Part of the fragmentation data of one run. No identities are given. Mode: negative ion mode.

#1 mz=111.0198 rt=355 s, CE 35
n	mass	height %
1	58.9837	34
2	67.9222	36
3	78.9586	39
4	111.0196	100

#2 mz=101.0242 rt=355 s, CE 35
n	mass	height %
1	56.4221	100
2	61.6521	82
3	69.7757	83

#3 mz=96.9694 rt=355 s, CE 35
n	mass	height %
1	56.4053	7
2	58.7632	6
3	70.4166	8
4	78.9588	100
5	79.9571	35
6	81.5280	7
7	81.7938	7

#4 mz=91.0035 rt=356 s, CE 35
n	mass	height %
1	51.3834	90
2	57.3587	100
3	73.7017	97
4	75.6779	78
5	81.3845	85

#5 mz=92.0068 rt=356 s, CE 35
n	mass	height %
1	51.0265	98
2	51.3286	76
3	54.7645	81
4	58.5241	93
5	59.0989	89
6	61.1286	81
7	66.6406	79
8	70.9833	96
9	71.1975	84
10	80.0135	98
11	84.4385	100

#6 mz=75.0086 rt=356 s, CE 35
n	mass	height %
1	50.2998	21
2	53.3843	18
3	58.1394	20
4	75.0085	100

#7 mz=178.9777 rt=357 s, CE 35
n	mass	height %
1	88.1039	15
2	90.9979	81
3	134.9876	100
4	146.8599	16
5	154.9481	18

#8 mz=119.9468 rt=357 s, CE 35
n	mass	height %
1	57.1576	9
2	58.3609	7
3	61.9881	100
4	64.1643	8
5	77.9002	8
6	117.9225	7

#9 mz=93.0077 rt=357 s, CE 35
n	mass	height %
1	52.5563	81
2	52.6881	100
3	53.2635	85
4	64.2044	87
5	83.4892	92
6	89.0409	88

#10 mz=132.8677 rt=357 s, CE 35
n	mass	height %
1	51.7754	47
2	54.9992	52
3	55.3870	47
4	59.7483	57
5	72.0809	46
6	86.8191	50
7	103.5110	57
8	132.8674	100

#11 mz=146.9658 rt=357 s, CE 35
n	mass	height %
1	61.9881	100

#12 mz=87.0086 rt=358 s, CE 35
n	mass	height %
1	55.7186	98
2	58.8281	100
3	64.4763	92
4	69.8435	97
5	73.9526	85

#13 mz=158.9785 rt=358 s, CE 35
n	mass	height %
1	68.9954	24
2	102.9885	100
3	113.0496	10
4	122.8495	11
5	125.8331	11
6	130.9833	65
7	148.1438	14

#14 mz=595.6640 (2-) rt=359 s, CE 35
n	mass	height %
1	54.3677	9
2	65.1155	7
3	73.2494	7
4	78.9586	31
5	111.0196	12
6	111.0465	8
7	133.1406	9
8	158.9246	18
9	181.7002	8
10	184.1971	10
11	194.8501	8
12	217.4144	7
13	227.0959	8
14	272.9569	10
15	402.9946	29
16	595.6638	100
17	603.2599	11
18	617.2355	8
19	908.4572	9

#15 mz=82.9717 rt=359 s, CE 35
n	mass	height %
1	51.7679	87
2	53.3174	100
3	56.3816	80
4	58.2075	90
5	61.0192	79
6	80.2223	80

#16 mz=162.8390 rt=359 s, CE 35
n	mass	height %
1	54.9219	25
2	56.4092	28
3	65.1614	28
4	65.3726	25
5	67.4553	24
6	68.1329	25
7	77.0594	31
8	78.3474	23
9	162.8384	100

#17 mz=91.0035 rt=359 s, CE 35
n	mass	height %
1	54.0631	94
2	64.0304	100
3	79.9995	94
4	89.0836	86

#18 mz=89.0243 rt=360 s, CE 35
n	mass	height %
1	55.2639	13
2	63.1680	16
3	65.6746	12
4	78.2028	13
5	79.8097	14
6	89.0241	100

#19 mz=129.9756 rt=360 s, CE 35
n	mass	height %
1	52.3253	1
2	61.9881	100
3	63.8513	1
4	70.8166	1
5	71.4464	1
6	78.4737	1
7	83.6818	1
8	83.7348	1
9	84.6702	1
10	88.8298	1
11	98.5829	1
12	109.1552	1

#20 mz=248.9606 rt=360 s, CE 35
n	mass	height %
1	54.0546	6
2	85.9568	6
3	92.9196	8
4	112.9853	100
5	136.9091	14
6	166.8566	6
7	179.9329	6
8	189.8404	6

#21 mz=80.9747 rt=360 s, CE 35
n	mass	height %
1	50.6321	85
2	56.1097	94
3	59.3205	100
4	66.9495	95
5	74.2824	89

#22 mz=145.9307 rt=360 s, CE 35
n	mass	height %
1	55.7206	25
2	57.4805	27
3	57.8701	29
4	58.3311	32
5	59.6522	28
6	61.9879	100
7	82.8666	26

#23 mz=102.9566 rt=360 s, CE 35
n	mass	height %
1	59.2640	81
2	60.7202	100
3	71.2600	87
4	74.3594	81
5	86.7788	81
6	97.0438	96
7	97.7686	94

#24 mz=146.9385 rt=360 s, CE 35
n	mass	height %
1	61.9881	100

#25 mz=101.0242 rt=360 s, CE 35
n	mass	height %
1	56.2817	61
2	57.6648	61
3	61.4530	56
4	63.6293	56
5	66.2674	69
6	67.1172	65
7	69.8530	64
8	70.2845	100
9	98.7308	59

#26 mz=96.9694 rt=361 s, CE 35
n	mass	height %
1	50.8997	8
2	60.9974	8
3	78.9588	100
4	79.9569	39

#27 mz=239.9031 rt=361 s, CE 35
n	mass	height %
1	50.1832	59
2	54.6559	68
3	54.6685	68
4	65.7895	74
5	104.7758	81
6	115.2579	68
7	150.0078	88
8	167.9191	83
9	173.5554	100

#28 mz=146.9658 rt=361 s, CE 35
n	mass	height %
1	61.9881	100

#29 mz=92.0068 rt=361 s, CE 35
n	mass	height %
1	60.4785	100
2	62.7287	77
3	69.9260	87
4	87.8785	67

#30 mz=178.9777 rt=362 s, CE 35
n	mass	height %
1	50.9870	16
2	50.9887	16
3	51.9135	17
4	90.9977	66
5	134.9876	100

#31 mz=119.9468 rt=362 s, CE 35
n	mass	height %
1	56.2358	7
2	56.3215	10
3	61.4487	8
4	61.9881	100
5	70.3553	8
6	76.0357	7
7	80.4872	7
8	86.6867	9
9	96.3368	8
10	99.2785	7
11	104.5621	9

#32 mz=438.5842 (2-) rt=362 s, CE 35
n	mass	height %
1	51.9916	24
2	52.8351	24
3	60.8737	25
4	60.8836	25
5	72.9145	24
6	77.8507	25
7	78.9586	100
8	87.3509	27
9	96.9696	29
10	112.4098	24
11	123.4560	25
12	127.8297	33
13	128.0350	29
14	158.9250	49
15	171.0641	27
16	227.2596	23
17	242.8233	28
18	270.5901	28
19	272.9560	25
20	323.0290	39
21	361.0222	25
22	374.3075	25
23	402.9950	39
24	404.0007	29
25	438.5844	40
26	494.3275	28

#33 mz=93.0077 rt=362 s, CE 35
n	mass	height %
1	51.1662	92
2	52.1761	95
3	54.1331	100
4	60.3142	95
5	61.4222	93
6	65.3942	95
7	65.3964	84
8	68.2583	87
9	91.3971	91

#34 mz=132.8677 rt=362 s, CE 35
n	mass	height %
1	76.5780	56
2	85.3891	49
3	87.3434	56
4	102.8064	48
5	115.9204	66
6	121.8566	50
7	132.8673	100

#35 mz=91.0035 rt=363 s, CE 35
n	mass	height %
1	59.1620	100
2	61.6675	96
3	70.3793	96

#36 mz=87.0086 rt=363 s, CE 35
n	mass	height %
1	51.8617	99
2	52.3446	100
3	66.3424	96
4	66.9034	86
5	74.3962	86
6	75.6059	83
7	81.0297	90
8	83.2777	92

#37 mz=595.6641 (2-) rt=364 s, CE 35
n	mass	height %
1	50.1406	9
2	51.9621	12
3	52.0244	10
4	53.6231	10
5	57.7244	11
6	78.9587	53
7	93.9029	9
8	101.5384	12
9	140.7309	10
10	158.9248	29
11	173.5436	30
12	190.7721	11
13	196.7482	10
14	204.4400	11
15	231.3973	11
16	272.9574	11
17	402.9950	32
18	432.3695	11
19	442.1954	14
20	595.6633	100

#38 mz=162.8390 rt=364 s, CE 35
n	mass	height %
1	61.9880	80
2	74.9751	33
3	91.0550	44
4	105.8998	35
5	118.9923	54
6	128.0594	40
7	154.9125	37
8	162.8389	100

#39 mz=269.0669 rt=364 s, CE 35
n	mass	height %
1	88.0092	53
2	119.0865	70
3	137.0970	100
4	145.9305	60
5	208.9362	69
6	211.9405	63
7	223.8393	93

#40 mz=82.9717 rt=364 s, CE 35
n	mass	height %
1	52.0232	100
2	64.3128	87
3	65.7610	80
4	70.5195	80
5	73.8377	85
6	74.6110	78

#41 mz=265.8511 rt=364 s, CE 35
n	mass	height %
1	61.9881	100
2	99.0351	6
3	129.9753	21
4	150.0028	8
5	184.8767	17
6	219.8454	80

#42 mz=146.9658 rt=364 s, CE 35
n	mass	height %
1	61.9881	100

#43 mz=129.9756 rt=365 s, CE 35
n	mass	height %
1	58.8646	1
2	61.9881	100
3	74.7773	1

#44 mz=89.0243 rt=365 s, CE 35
n	mass	height %
1	55.9102	15
2	84.8954	12
3	86.1146	12
4	89.0242	100

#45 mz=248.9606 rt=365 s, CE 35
n	mass	height %
1	92.9196	17
2	112.1213	7
3	112.9854	100
4	136.9091	7

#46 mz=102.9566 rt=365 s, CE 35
n	mass	height %
1	59.0934	93
2	68.5246	100
3	73.1627	96
4	99.6292	91

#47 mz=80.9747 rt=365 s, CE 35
n	mass	height %
1	52.9197	77
2	53.3841	84
3	61.1605	90
4	68.5371	100
5	77.9809	80

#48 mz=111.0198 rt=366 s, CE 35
n	mass	height %
1	90.0801	57
2	97.9471	61
3	106.8812	58
4	111.0196	100

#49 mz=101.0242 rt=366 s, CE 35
n	mass	height %
1	50.3486	62
2	59.4361	75
3	66.0228	72
4	73.6560	100
5	74.5228	70

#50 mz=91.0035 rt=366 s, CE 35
n	mass	height %
1	50.9019	78
2	54.6789	76
3	76.7327	100

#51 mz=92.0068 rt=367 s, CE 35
n	mass	height %
1	51.3128	82
2	70.6843	85
3	71.0016	100

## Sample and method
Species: Vibrio cholerae
Instrument: Thermo Fusion Orbitrap
Study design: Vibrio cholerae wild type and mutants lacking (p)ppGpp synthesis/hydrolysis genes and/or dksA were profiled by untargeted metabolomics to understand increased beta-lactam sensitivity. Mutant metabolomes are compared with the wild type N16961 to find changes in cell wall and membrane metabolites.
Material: bacterial cells
Strain: N16961 background
Method: rp neg
Sample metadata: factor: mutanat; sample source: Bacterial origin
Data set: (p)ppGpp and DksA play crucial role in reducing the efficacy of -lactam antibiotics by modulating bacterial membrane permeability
